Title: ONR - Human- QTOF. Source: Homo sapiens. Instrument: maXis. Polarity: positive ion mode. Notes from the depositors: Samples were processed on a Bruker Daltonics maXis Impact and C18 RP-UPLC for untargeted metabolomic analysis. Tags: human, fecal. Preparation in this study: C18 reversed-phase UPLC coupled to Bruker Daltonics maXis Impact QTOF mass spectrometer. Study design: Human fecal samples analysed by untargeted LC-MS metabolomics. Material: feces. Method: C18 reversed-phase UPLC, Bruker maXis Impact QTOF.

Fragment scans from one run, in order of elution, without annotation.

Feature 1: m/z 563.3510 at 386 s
ProductMz rel. int.
===================
   95.088      3.90
  123.041      5.62
  149.098      3.68
  163.111      4.41
  166.093      3.27
  189.089      3.64
  235.134      3.45
  249.145      3.12
  277.175      3.09
  305.172      3.57
  309.171      3.27
  321.166      3.23
  335.198      3.09
  345.203      4.26
  363.215      5.96
  419.243      3.82
  421.251      8.05
  423.238      3.34
  433.219      3.20
  447.273     13.56
  449.253      3.64
  489.283      3.34
  503.293      4.04
  505.311      6.54
  560.290      4.04
  560.328      8.53
  561.338     76.86
  563.352    100.00

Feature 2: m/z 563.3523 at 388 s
ProductMz rel. int.
===================
  149.098      4.19
  163.071      3.80
  193.085      3.09
  193.122      3.60
  249.110      3.44
  251.120      4.03
  293.176      3.48
  306.185      3.13
  363.210      6.57
  379.245      3.68
  391.210      3.25
  404.255      4.42
  405.213      3.29
  409.216      3.29
  421.252      9.74
  422.254      3.01
  445.259      4.23
  447.268     10.13
  448.277      3.60
  449.245      3.87
  463.265      3.48
  505.311     10.96
  506.323      3.13
  507.317      3.91
  545.301      3.52
  560.323     11.38
  561.337     69.09
  563.356    100.00

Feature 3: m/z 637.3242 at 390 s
ProductMz rel. int.
===================
  137.098      5.08
  149.094      5.22
  161.094      4.50
  167.107      4.74
  191.108      4.31
  195.099      4.70
  205.120      5.03
  207.098      3.98
  209.119      5.65
  211.098      6.99
  223.093      4.65
  225.105      4.03
  227.127      4.31
  239.129      3.88
  251.125      4.93
  267.121      5.27
  323.152      6.13
  379.201      4.03
  419.194      3.74
  437.211      7.48
  449.214     16.67
  519.286      4.50
  573.342      4.03
  617.323      3.83
  634.367     12.89
  635.365     27.03
  637.319    100.00

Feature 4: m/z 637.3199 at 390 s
ProductMz rel. int.
===================
  125.098      5.34
  149.093      5.97
  163.112      4.40
  193.131      4.35
  205.123      4.85
  213.112      6.91
  227.125      4.31
  349.194      3.54
  377.190      3.45
  405.228      4.85
  409.225      3.45
  419.240      5.07
  423.201      6.01
  433.254      3.72
  437.208      4.75
  449.216     15.80
  450.214      5.47
  451.218      4.40
  463.231      5.29
  634.350      7.45
  635.370     17.81
  637.321    100.00

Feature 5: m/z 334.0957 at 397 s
ProductMz rel. int.
===================
   77.038      3.70
  105.034     36.69
  149.059    100.00
  150.063      9.61
  160.991      7.21
  179.001      4.73
  197.013      7.10

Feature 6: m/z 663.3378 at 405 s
ProductMz rel. int.
===================
  125.097      2.51
  127.110      1.54
  169.125      1.42
  171.104      4.17
  181.078      1.36
  211.094      4.71
  213.122      1.34
  227.126      4.12
  228.125      2.06
  231.102      1.76
  245.140      1.29
  249.111     15.14
  250.115      1.69
  263.077      1.56
  319.185      1.86
  437.212     10.52
  438.221      3.85
  455.271      1.94
  475.229     15.64
  476.230      2.76
  477.238      2.11
  567.307      1.39
  646.405      1.31
  660.315      1.62
  660.374      2.03
  661.370      6.73
  663.336    100.00

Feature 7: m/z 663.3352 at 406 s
ProductMz rel. int.
===================
  123.042      2.20
  125.095      3.35
  137.094      3.30
  163.073      2.00
  171.103      3.15
  181.101      2.22
  189.113      2.22
  211.095      3.47
  227.131      4.25
  245.141      2.50
  249.108     23.35
  250.116      3.20
  265.157      2.17
  437.211      7.89
  438.217      2.57
  475.229     21.11
  476.238      5.62
  477.247      2.35
  622.029      4.52
  660.342      2.75
  661.314      6.27
  661.381     10.97
  661.443      4.07
  663.336    100.00

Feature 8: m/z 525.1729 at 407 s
ProductMz rel. int.
===================
  127.113      2.52
  131.083      2.65
  141.089      2.46
  151.110      3.35
  153.089      2.87
  155.106      2.58
  181.125      3.38
  191.104      2.46
  191.144      3.76
  522.329      3.44
  523.327     16.36
  525.173    100.00

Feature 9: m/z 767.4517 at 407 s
ProductMz rel. int.
===================
  123.040      3.23
  139.075      3.08
  171.100      4.14
  211.096      3.71
  227.127     10.69
  245.137      3.20
  251.124      3.27
  353.228      3.67
  387.244      3.12
  437.218      7.10
  438.221      3.04
  461.254      3.12
  567.313      3.12
  577.321      3.23
  579.342      6.59
  609.322      3.20
  707.289      4.46
  749.421      3.39
  764.384      6.19
  764.427      8.56
  765.437     28.05
  767.455    100.00

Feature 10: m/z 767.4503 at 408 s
ProductMz rel. int.
===================
  149.095      2.58
  189.110      2.65
  191.106      2.42
  195.103      3.28
  227.126      6.22
  245.136      2.65
  259.202      2.93
  265.144      2.90
  351.173      3.44
  353.230      6.70
  437.208      4.14
  469.250      2.46
  487.214      2.96
  579.354     10.42
  580.364      3.03
  747.412      2.52
  748.429      2.55
  750.457      2.84
  764.428      8.16
  765.440     21.42
  767.456    100.00

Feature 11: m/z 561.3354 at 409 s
ProductMz rel. int.
===================
   83.050      5.93
   97.068      5.41
  109.101      5.67
  125.095      6.32
  151.114      6.65
  165.054      4.95
  167.106      6.06
  171.105      6.00
  175.111      6.06
  189.113      9.97
  193.119      5.15
  227.127     28.88
  245.138     10.63
  317.172      5.02
  323.176      5.87
  335.199      6.45
  345.206      5.08
  359.216      6.39
  363.212      8.02
  367.181      5.41
  369.230      5.47
  387.260      4.95
  421.251      5.41
  445.246      5.47
  447.239      5.28
  505.296      5.74
  559.324     56.74
  561.342    100.00

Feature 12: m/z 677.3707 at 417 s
ProductMz rel. int.
===================
  125.095     12.14
  227.127     11.69
  249.107      5.75
  355.188      5.11
  438.254      6.26
  487.302      4.92
  515.307      5.30
  561.357      5.94
  617.334      7.35
  621.389      6.20
  674.389      7.67
  675.359     27.29
  677.361    100.00

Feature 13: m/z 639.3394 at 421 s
ProductMz rel. int.
===================
  109.099      7.05
  125.094      6.37
  131.088      6.84
  153.092      6.02
  209.117     10.54
  211.094     14.10
  225.111      5.89
  227.125      6.23
  437.210      5.47
  451.230     20.06
  452.233     11.22
  579.343      8.62
  636.375     16.22
  637.358     53.61
  639.337    100.00

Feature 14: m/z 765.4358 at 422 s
ProductMz rel. int.
===================
  165.089      7.93
  171.104     10.66
  173.097      4.15
  211.094      6.35
  227.129     12.81
  253.147      5.15
  293.205      4.57
  351.210      4.25
  353.221      5.46
  437.224     10.66
  438.216      4.30
  565.316      4.41
  577.262      4.10
  577.333     10.55
  579.340      9.66
  580.352      4.62
  762.407     13.28
  763.424     24.94
  765.437    100.00

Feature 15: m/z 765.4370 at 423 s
ProductMz rel. int.
===================
  157.096      3.68
  189.125      4.42
  205.083      3.99
  209.117      3.47
  227.127      8.67
  263.128      4.07
  351.216      4.03
  437.210      8.06
  481.279      4.85
  576.338      3.55
  577.328     14.82
  579.317      4.16
  609.334      3.68
  750.427      3.38
  762.412      6.28
  763.413     19.10
  765.437    100.00

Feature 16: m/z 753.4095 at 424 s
ProductMz rel. int.
===================
  125.097      7.45
  151.074      4.22
  171.098      4.03
  227.126      9.04
  319.193      4.07
  327.186      3.78
  353.191     10.19
  354.212      4.82
  369.230      5.22
  397.220      4.27
  415.239      5.47
  423.200      3.88
  520.287      3.97
  565.304      7.50
  579.338      4.12
  580.343      4.22
  750.419      5.07
  750.493      5.66
  751.405     25.44
  753.401    100.00

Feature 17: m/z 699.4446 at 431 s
ProductMz rel. int.
===================
  123.040      4.30
  125.096      3.26
  171.101      4.00
  227.124      3.82
  231.120      3.11
  274.195      3.22
  353.198      3.11
  371.171      2.93
  401.227      3.93
  425.215      2.96
  511.338      3.59
  525.300      2.85
  681.421      3.74
  696.393     10.93
  697.417     19.30
  699.443    100.00

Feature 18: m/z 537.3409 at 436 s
ProductMz rel. int.
===================
   81.072      2.57
  139.077      3.16
  153.091      4.08
  171.101      2.38
  207.137      2.91
  211.094      3.65
  223.097      2.41
  265.105      2.82
  275.201      3.12
  347.218      2.66
  379.204      3.93
  519.335      2.41
  534.306      4.49
  534.349      4.05
  534.384      3.22
  535.326     12.68
  537.339    100.00

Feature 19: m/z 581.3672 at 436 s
ProductMz rel. int.
===================
  123.040      4.08
  123.117      4.04
  165.088      2.97
  172.105      3.07
  191.105      3.39
  193.084      2.66
  209.074      2.69
  211.093      2.87
  245.073      3.18
  305.130      3.14
  395.278      3.04
  558.010      3.04
  578.299      3.94
  578.367      9.36
  579.350     16.14
  581.368    100.00

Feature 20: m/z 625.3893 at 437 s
ProductMz rel. int.
===================
  393.971      3.34
  477.990      4.48
  540.006     11.96
  558.017      4.08
  622.029    100.00
  623.032     25.12

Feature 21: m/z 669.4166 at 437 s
ProductMz rel. int.
===================
  111.079      7.20
  183.114      6.26
  227.130     14.47
  245.140      7.56
  355.172      5.54
  365.132      9.50
  441.254      6.12
  465.284      7.20
  622.022      5.97
  666.366     12.37
  666.410     12.88
  667.386     39.99
  669.416    100.00

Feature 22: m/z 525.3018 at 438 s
ProductMz rel. int.
===================
  111.084      3.71
  119.087      5.43
  123.043      5.66
  123.118      4.28
  125.096      4.66
  135.078      4.47
  139.076      6.38
  141.088      3.81
  149.094      4.00
  173.131      3.71
  193.121      4.86
  205.126      4.62
  241.192      3.76
  339.159      4.14
  522.325      4.19
  523.322     12.18
  523.358     13.04
  525.302    100.00

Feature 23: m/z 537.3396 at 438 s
ProductMz rel. int.
===================
  107.084      8.12
  125.098      5.98
  127.113      6.56
  157.086      5.98
  163.110      5.70
  189.112      5.55
  193.122     13.82
  227.126      6.84
  249.146      5.77
  262.927      5.70
  329.163      6.20
  347.221      9.05
  365.139      7.55
  534.307     10.33
  534.355      7.76
  535.328     35.62
  537.339    100.00

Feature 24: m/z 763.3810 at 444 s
ProductMz rel. int.
===================
  146.981      3.27
  227.130      6.71
  283.018     16.38
  321.144     17.40
  365.137     22.17
  366.137      4.83
  419.181     21.75
  420.191      6.13
  421.232    100.00
  422.235     30.44
  423.235      6.06
  483.366      3.67
  505.351     12.04
  761.417     10.68

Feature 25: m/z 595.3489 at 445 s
ProductMz rel. int.
===================
  125.096      3.37
  144.074      4.81
  189.042      3.37
  365.143      7.22
  393.221      3.76
  451.227      6.70
  523.298      4.60
  592.358      6.17
  593.347     24.77
  593.401     12.51
  593.677      6.35
  595.348    100.00

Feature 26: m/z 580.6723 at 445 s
ProductMz rel. int.
===================
   73.029      3.79
  179.106      5.58
  181.088      4.71
  195.100      4.62
  207.097      4.02
  209.079      4.43
  209.116      3.93
  277.153      5.53
  365.140      4.89
  421.215      3.47
  536.646      3.66
  577.332     11.06
  578.336     12.11
  578.401      4.16
  578.668      4.84
  578.999      4.75
  580.671    100.00

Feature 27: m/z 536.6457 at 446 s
ProductMz rel. int.
===================
  125.098      8.23
  133.099      9.62
  163.111     15.01
  189.110      9.40
  193.082      5.61
  193.122      9.19
  211.089      7.73
  307.150      6.27
  451.222      5.54
  452.232      5.69
  533.260      7.95
  533.326     17.79
  534.359     21.22
  534.639      6.92
  536.646    100.00

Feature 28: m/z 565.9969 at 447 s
ProductMz rel. int.
===================
  163.112      7.51
  193.118      9.17
  209.118      5.70
  227.125      6.67
  247.132      5.42
  251.129      6.19
  285.098      5.77
  363.208      6.60
  479.250      5.35
  495.263      6.32
  506.317      5.56
  546.347      5.77
  563.356     56.15
  563.993      5.63
  564.326     18.27
  564.353     21.75
  565.999    100.00

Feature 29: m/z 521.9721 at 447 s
ProductMz rel. int.
===================
  151.113      6.16
  181.126      8.81
  193.161      6.16
  199.097      7.87
  209.119      5.92
  227.121      9.20
  231.176      6.78
  234.125      7.79
  277.095      6.31
  287.139      8.42
  318.168      6.86
  333.204      8.11
  335.231      8.65
  407.204      6.47
  459.297      6.08
  503.340      8.03
  519.274      8.65
  519.326     59.86
  520.327     16.44
  521.969    100.00

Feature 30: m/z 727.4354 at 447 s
ProductMz rel. int.
===================
  121.067      1.14
  125.095      1.91
  133.086      1.30
  147.082      1.11
  153.090      2.05
  164.116      1.13
  165.089      1.56
  171.103      1.08
  177.117      1.01
  209.082      1.10
  227.128      4.87
  245.133      1.68
  293.218      1.02
  305.169      1.03
  379.207      1.24
  397.231      1.36
  413.215      1.24
  415.229      2.27
  451.228      1.01
  537.339      1.37
  539.332      1.06
  567.312      1.18
  683.422      1.13
  723.429      1.12
  724.434      3.27
  724.930      1.36
  725.412      6.17
  727.435    100.00
